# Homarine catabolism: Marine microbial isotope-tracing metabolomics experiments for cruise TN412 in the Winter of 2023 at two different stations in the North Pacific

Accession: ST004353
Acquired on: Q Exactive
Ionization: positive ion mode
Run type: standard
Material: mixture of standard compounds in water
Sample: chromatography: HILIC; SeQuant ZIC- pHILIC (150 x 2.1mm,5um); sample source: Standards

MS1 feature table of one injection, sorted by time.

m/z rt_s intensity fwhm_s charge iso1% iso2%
112.200 376 2.9e4 20 - - -
109.076 376 2.6e4 12 - - -
116.017 376 2.5e4 16 - - -
191.111 376 2.4e4 15 - - -
310.926 377 4.3e4 37 - - -
117.066 377 3.4e4 36 - - -
131.118 377 3.4e4 29 - - -
127.087 377 3.2e4 14 - - -
122.007 377 2.9e4 17 - - -
136.048 377 2.9e4 7 - - -
401.248 377 2.8e4 7 - - -
217.089 378 3.2e4 22 - - -
94.546 378 2.6e4 13 - - -
135.102 378 2.5e4 20 - - -
112.087 379 7.1e4 14 - - -
376.033 379 2.5e4 6 - - -
405.200 380 3.1e4 23 - - -
257.151 381 3.6e4 18 - - -
207.018 381 2.6e4 7 - - -
330.264 381 3.1e4 20 - - -
368.114 382 3.4e4 17 - - -
170.079 382 3.3e4 12 - - -
208.170 383 2.8e4 8 - - -
126.066 384 2.8e4 19 - - -
122.097 384 2.7e4 6 - - -
112.076 384 2.3e4 10 - - -
313.176 385 9.3e4 105 - - -
421.166 385 7.2e4 5 - - -
256.166 385 6.2e4 84 - - -
213.094 385 3.7e4 13 - - -
112.050 385 2.4e4 5 - - -
310.062 386 8.0e4 17 - - -
383.218 386 7.0e4 10 - - -
369.135 386 5.5e4 8 - - -
340.349 386 3.3e4 17 - - -
101.071 386 2.6e4 29 - - -
244.191 386 2.2e4 21 - - -
170.129 387 3.2e4 18 - - -
144.066 388 1.1e5 39 - - -
318.028 388 4.0e4 5 - - -
112.421 388 3.6e4 9 - - -
97.077 388 2.3e4 15 - - -
112.201 389 2.8e4 18 - - -
198.113 390 2.3e4 13 - - -
131.118 391 3.0e4 6 - - -
248.170 392 8.2e4 49 - - -
103.087 392 5.8e4 96 - - -
112.050 392 4.3e4 10 - - -
522.951 392 3.1e4 8 - - -
89.060 392 2.6e4 6 - - -
339.130 393 1.5e5 38 - - -
102.067 393 7.7e4 11 - - -
315.301 393 5.7e4 34 - - -
112.062 393 5.5e4 23 - - -
140.107 393 5.3e4 23 - - -
62.037 393 5.0e4 12 - - -
166.065 393 4.5e4 33 - - -
112.421 393 3.6e4 5 - - -
316.188 393 3.5e4 18 - - -
141.114 393 3.0e4 17 - - -
186.222 393 2.8e4 9 - - -
142.123 393 2.5e4 12 - - -
251.223 393 2.3e4 6 - - -
121.072 394 1.2e5 10 - - -
398.374 394 9.2e4 13 - - -
105.045 394 4.6e4 65 - - -
111.067 394 4.0e4 30 - - -
96.045 394 2.9e4 11 - - -
69.045 394 2.2e4 8 - - -
94.546 395 3.5e4 17 - - -
311.020 396 1.4e5 14 - - -
95.044 396 5.3e4 9 - - -
165.062 396 5.2e4 10 - - -
285.200 396 4.4e4 11 - - -
298.097 396 4.2e4 42 - - -
106.066 396 3.8e4 27 - - -
114.128 396 3.4e4 16 - - -
116.017 396 2.6e4 12 - - -
128.082 396 2.4e4 12 - - -
340.268 397 3.1e4 9 - - -
228.232 398 4.9e4 94 - - -
423.183 398 4.0e4 38 - - -
274.122 398 3.5e4 9 - - -
207.018 398 3.5e4 5 - - -
99.056 399 1.2e5 20 - - -
112.087 399 1.0e5 18 - - -
165.068 399 4.7e4 5 - - -
157.097 399 3.0e4 46 - - -
310.311 399 2.8e4 9 - - -
191.111 399 2.7e4 8 - - -
97.077 399 2.5e4 7 - - -
122.071 399 2.4e4 10 - - -
261.121 400 1.0e5 57 - - -
80.050 400 8.5e4 46 - - -
97.040 400 4.2e4 12 - - -
208.169 400 2.3e4 5 - - -
233.112 401 4.0e4 62 - - -
85.077 401 3.8e4 6 - - -
166.050 401 3.3e4 9 - - -
125.071 402 1.2e5 143 - - -
193.134 402 8.6e4 68 - - -
226.180 402 4.6e4 59 - - -
172.097 402 4.3e4 47 - - -
123.949 402 2.8e4 7 - - -
193.095 403 8.3e4 95 - - -
405.200 403 3.9e4 28 - - -
147.081 403 3.6e4 55 - - -
139.988 403 3.2e4 56 - - -
122.097 403 2.6e4 5 - - -
96.045 403 2.2e4 11 - - -
112.025 404 3.8e4 34 - - -
109.102 404 3.7e4 45 - - -
245.096 404 2.8e4 6 - - -
98.061 404 2.5e4 15 - - -
112.200 404 2.5e4 16 - - -
127.087 404 2.3e4 13 - - -
189.076 405 9.5e4 23 - - -
329.280 405 4.2e4 61 - - -
217.089 405 3.6e4 24 - - -
199.181 405 3.4e4 77 - - -
340.349 405 3.2e4 34 - - -
506.040 405 2.7e4 12 - - -
159.065 406 9.1e4 25 - - -
282.031 406 3.0e4 12 - - -
240.142 407 1.4e5 103 - - -
223.096 407 5.1e4 34 - - -
266.007 407 2.6e4 9 - - -
314.179 407 2.5e4 5 - - -
171.065 408 1.4e5 21 - - -
310.926 408 3.7e4 14 - - -
357.098 408 3.5e4 28 - - -
122.007 408 2.8e4 45 - - -
219.048 408 2.8e4 7 - - -
101.060 408 2.5e4 16 - - -
89.108 409 7.8e4 118 - - -
275.091 409 7.0e4 39 - - -
97.065 409 4.1e4 25 - - -
82.066 409 3.8e4 38 - - -
107.050 409 3.7e4 32 - - -
156.991 409 3.2e4 13 - - -
241.155 410 1.3e5 135 - - -
338.181 410 7.8e4 17 - - -
445.166 410 5.4e4 59 - - -
115.076 410 5.0e4 20 - - -
191.111 410 4.3e4 40 - - -
112.421 410 4.1e4 15 - - -
218.977 410 3.3e4 21 - - -
484.057 410 3.0e4 7 - - -
180.102 410 2.6e4 16 - - -
257.152 410 2.5e4 20 - - -
97.077 410 2.5e4 7 - - -
385.102 411 4.8e4 57 - - -
111.092 411 3.4e4 26 - - -
217.305 411 3.3e4 14 - - -
142.086 412 9.2e4 63 - - -
241.004 412 6.0e4 27 - - -
112.051 412 3.8e4 18 - - -
385.089 412 3.2e4 14 - - -
112.175 412 3.0e4 15 - - -
153.139 412 2.8e4 14 - - -
64.017 412 2.5e4 23 - - -
141.091 412 2.3e4 9 - - -
118.123 413 3.9e4 64 - - -
108.081 413 2.5e4 14 - - -
82.053 413 2.5e4 7 - - -
225.207 414 1.5e5 86 - - -
113.110 414 1.5e5 5 - - -
112.421 414 4.2e4 8 - - -
117.066 414 3.4e4 43 - - -
234.134 414 8.6e4 26 - - -
102.128 414 2.9e4 8 - - -
65.027 414 2.2e4 19 - - -
352.160 415 6.1e4 16 - - -
363.107 415 3.8e4 29 - - -
141.114 415 3.8e4 17 - - -
166.050 415 3.5e4 30 - - -
164.136 415 2.7e4 19 - - -
131.070 416 8.7e4 19 - - -
60.082 416 8.0e4 9 - - -
343.137 416 7.3e4 16 - - -
128.071 416 2.6e4 17 - - -
198.124 417 2.7e4 26 - - -
116.017 418 3.4e4 27 - - -
133.086 418 3.4e4 11 - - -
316.189 418 2.4e4 13 - - -
366.212 419 1.3e5 29 - - -
217.107 419 7.4e4 33 - - -
100.040 419 3.3e4 64 - - -
139.988 419 3.0e4 26 - - -
352.072 419 2.9e4 22 - - -
330.264 420 3.0e4 18 - - -
93.045 420 2.9e4 26 - - -
181.031 420 2.4e4 24 - - -
99.056 421 1.2e5 56 - - -
112.421 421 3.8e4 18 - - -
298.097 421 3.5e4 30 - - -
131.118 421 3.4e4 31 - - -
122.097 421 3.3e4 19 - - -
282.030 421 2.6e4 14 - - -
340.268 421 2.2e4 13 - - -
